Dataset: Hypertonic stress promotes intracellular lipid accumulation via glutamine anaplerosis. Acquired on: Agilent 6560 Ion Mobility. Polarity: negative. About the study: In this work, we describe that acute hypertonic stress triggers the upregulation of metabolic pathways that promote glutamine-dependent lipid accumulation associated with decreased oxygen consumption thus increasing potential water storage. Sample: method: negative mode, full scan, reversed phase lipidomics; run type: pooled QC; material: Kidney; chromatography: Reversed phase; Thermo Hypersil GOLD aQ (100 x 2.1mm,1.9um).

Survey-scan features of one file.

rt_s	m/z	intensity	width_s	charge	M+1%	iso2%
566	255.004	8.2e3	10	-	-	-
567	297.003	1.1e4	18	-	-	-
567	820.570	1.0e4	14	-	-	-
567	337.000	1.0e4	9	-	-	-
567	293.001	8.6e3	28	-	-	-
567	228.991	8.3e3	43	-	-	-
567	233.004	7.9e3	11	-	-	-
567	232.985	7.7e3	39	-	-	-
568	379.010	1.1e4	164	-	-	-
568	303.001	9.5e3	7	-	-	-
568	411.011	9.0e3	10	-	-	-
568	315.005	9.0e3	19	-	-	-
568	839.050	8.6e3	332	-	-	-
568	251.003	8.1e3	31	-	-	-
569	389.010	1.2e4	354	-	-	-
569	511.023	1.0e4	298	-	-	-
569	637.033	9.8e3	329	-	-	-
569	713.039	9.1e3	324	-	-	-
569	218.998	8.7e3	10	-	-	-
570	501.022	1.1e4	95	-	-	-
570	567.025	9.7e3	108	-	-	-
570	649.033	9.6e3	267	-	-	-
570	571.028	9.3e3	162	-	-	-
570	855.052	8.2e3	176	-	-	-
571	497.022	1.3e4	269	-	-	-
571	665.036	1.0e4	273	-	-	-
571	811.048	9.8e3	241	-	-	-
571	673.036	9.8e3	332	-	-	-
571	759.043	9.2e3	244	-	-	-
571	479.446	8.6e3	10	-	-	-
572	495.441	1.5e4	19	-	-	-
572	611.031	1.1e4	283	-	-	-
572	633.033	1.1e4	309	-	-	-
572	541.025	1.1e4	155	-	-	-
572	689.038	1.1e4	320	-	-	-
572	631.030	1.0e4	325	-	-	-
572	651.034	1.0e4	191	-	-	-
572	653.036	1.0e4	322	-	-	-
572	605.031	9.9e3	328	-	-	-
572	697.039	9.8e3	326	-	-	-
572	773.044	9.8e3	244	-	-	-
572	573.027	9.6e3	177	-	-	-
572	709.038	9.6e3	322	-	-	-
572	891.055	9.5e3	238	-	-	-
572	667.036	9.4e3	305	-	-	-
572	721.041	9.4e3	171	-	-	-
572	685.038	9.2e3	331	-	-	-
572	881.055	8.9e3	239	-	-	-
572	911.057	8.6e3	242	-	-	-
572	875.054	8.6e3	160	-	-	-
572	879.054	8.5e3	264	-	-	-
572	907.056	8.5e3	190	-	-	-
572	903.056	8.1e3	246	-	-	-
572	899.056	8.0e3	327	-	-	-
572	273.015	7.9e3	4	-	-	-
572	873.054	7.8e3	147	-	-	-
572	778.503	7.7e3	10	-	-	-
572	955.061	7.7e3	243	-	-	-
573	311.169	2.4e4	8	-	-	-
573	185.028	2.3e4	8	-	-	-
573	865.502	2.2e4	10	1	57	-
573	139.007	1.3e4	9	-	-	-
573	545.024	1.1e4	330	-	-	-
573	613.029	1.1e4	269	-	-	-
573	591.030	1.0e4	317	-	-	-
573	669.036	1.0e4	319	-	-	-
573	755.043	1.0e4	285	-	-	-
573	525.025	1.0e4	174	-	-	-
573	657.036	1.0e4	322	-	-	-
573	681.036	9.9e3	290	-	-	-
573	743.042	9.6e3	287	-	-	-
573	757.043	9.6e3	261	-	-	-
573	553.025	9.5e3	317	-	-	-
573	791.046	9.3e3	108	-	-	-
573	799.048	9.3e3	320	-	-	-
573	731.042	9.0e3	321	-	-	-
573	819.048	8.9e3	320	-	-	-
573	851.051	8.8e3	313	-	-	-
573	949.060	8.8e3	241	-	-	-
573	883.054	8.8e3	270	-	-	-
573	831.051	8.5e3	181	-	-	-
573	287.117	8.5e3	7	-	-	-
573	565.518	8.4e3	20	-	-	-
573	231.087	8.3e3	13	-	-	-
573	921.057	8.0e3	261	-	-	-
573	505.263	7.9e3	9	-	-	-
574	1270.761	2.0e4	7	1	78	-
574	1253.770	1.7e4	7	1	70	-
574	459.230	1.5e4	9	-	-	-
574	862.581	1.3e4	17	1	63	-
574	265.148	1.3e4	6	-	-	-
574	846.586	1.3e4	12	-	-	-
574	489.273	1.2e4	13	-	-	-
574	551.026	1.2e4	350	-	-	-
574	431.228	1.1e4	15	-	-	-
574	581.026	1.1e4	274	-	-	-
574	691.037	1.1e4	248	-	-	-
574	397.208	1.1e4	5	-	-	-
574	621.034	1.1e4	321	-	-	-
574	789.046	1.1e4	237	2	78	-
574	737.042	1.0e4	243	-	-	-
574	687.038	1.0e4	321	-	-	-
574	715.040	1.0e4	333	-	-	-
574	635.034	1.0e4	157	-	-	-
574	717.041	1.0e4	234	-	-	-
574	185.081	1.0e4	16	-	-	-
574	553.481	1.0e4	16	-	-	-
574	373.186	1.0e4	22	-	-	-
574	111.045	9.9e3	17	-	-	-
574	751.043	9.8e3	320	-	-	-
574	699.039	9.8e3	321	-	-	-
574	585.028	9.7e3	327	-	-	-
574	917.540	9.7e3	7	-	-	-
574	453.394	9.7e3	15	-	-	-
574	777.044	9.5e3	325	-	-	-
574	593.514	9.5e3	20	-	-	-
574	617.030	9.5e3	327	-	-	-
574	801.048	9.4e3	240	-	-	-
574	753.044	9.3e3	322	-	-	-
574	803.048	9.2e3	325	-	-	-
574	849.052	8.9e3	151	-	-	-
574	817.049	8.8e3	321	-	-	-
574	357.190	8.7e3	18	-	-	-
574	869.053	8.7e3	321	-	-	-
574	345.155	8.7e3	13	-	-	-
574	355.285	8.6e3	43	-	-	-
574	925.058	8.6e3	149	-	-	-
574	523.472	8.4e3	36	-	-	-
574	461.238	8.3e3	7	-	-	-
574	299.149	8.2e3	17	-	-	-
574	981.063	8.1e3	240	-	-	-
574	845.051	8.1e3	258	-	-	-
574	919.057	8.1e3	253	-	-	-
574	762.509	8.1e3	13	-	-	-
574	199.000	8.0e3	167	-	-	-
574	507.280	7.9e3	5	-	-	-
574	915.057	7.8e3	265	-	-	-
574	315.144	7.7e3	20	-	-	-
574	423.384	7.7e3	30	-	-	-
575	527.024	1.1e4	239	-	-	-
575	513.022	1.1e4	182	-	-	-
575	619.031	1.1e4	249	-	-	-
575	503.020	1.1e4	317	-	-	-
575	675.037	1.1e4	322	-	-	-
575	645.032	1.1e4	324	-	-	-
575	549.023	1.0e4	112	-	-	-
575	769.045	1.0e4	242	-	-	-
575	575.029	1.0e4	248	-	-	-
575	387.201	1.0e4	14	-	-	-
575	655.036	9.9e3	248	-	-	-
575	723.040	9.9e3	326	-	-	-
575	603.031	9.9e3	337	-	-	-
575	825.050	9.6e3	227	-	-	-
575	733.042	9.5e3	321	-	-	-
575	785.047	9.5e3	242	-	-	-
575	797.047	9.3e3	248	-	-	-
575	807.048	9.1e3	318	-	-	-
575	403.197	9.1e3	9	-	-	-
575	823.048	9.1e3	241	-	-	-
575	871.054	8.8e3	265	-	-	-
575	835.051	8.8e3	324	-	-	-
575	853.052	8.8e3	321	-	-	-
575	815.049	8.7e3	278	-	-	-
575	267.005	8.7e3	11	-	-	-
575	865.053	8.6e3	273	-	-	-
575	445.243	8.6e3	9	-	-	-
575	843.051	8.6e3	321	-	-	-
575	953.061	8.2e3	322	-	-	-
575	317.160	8.2e3	37	-	-	-
575	447.223	8.0e3	10	-	-	-
575	475.254	8.0e3	7	-	-	-
575	929.058	8.0e3	239	-	-	-
575	877.054	7.9e3	321	-	-	-
575	965.061	7.7e3	237	-	-	-
576	601.030	1.1e4	302	-	-	-
576	543.027	1.1e4	168	-	-	-
576	747.043	1.0e4	190	-	-	-
576	765.045	1.0e4	242	-	-	-
576	587.029	1.0e4	91	-	-	-
576	411.014	9.8e3	105	-	-	-
576	679.036	9.5e3	208	-	-	-
576	701.039	9.5e3	320	-	-	-
576	893.055	9.4e3	251	-	-	-
576	833.050	9.0e3	321	-	-	-
576	761.044	8.9e3	321	-	-	-
576	771.045	8.9e3	322	-	-	-
576	795.046	8.7e3	196	-	-	-
576	805.047	8.7e3	331	-	-	-
576	813.049	8.6e3	322	-	-	-
576	889.055	8.6e3	262	-	-	-
576	415.232	8.2e3	16	-	-	-
576	127.040	8.1e3	18	-	-	-
576	887.054	8.0e3	321	-	-	-
576	1005.065	7.8e3	242	-	-	-
576	917.057	7.7e3	240	-	-	-
577	173.045	1.1e4	17	-	-	-
577	607.032	1.0e4	302	-	-	-
577	647.033	1.0e4	328	-	-	-
577	767.046	1.0e4	325	-	-	-
577	727.039	9.6e3	327	-	-	-
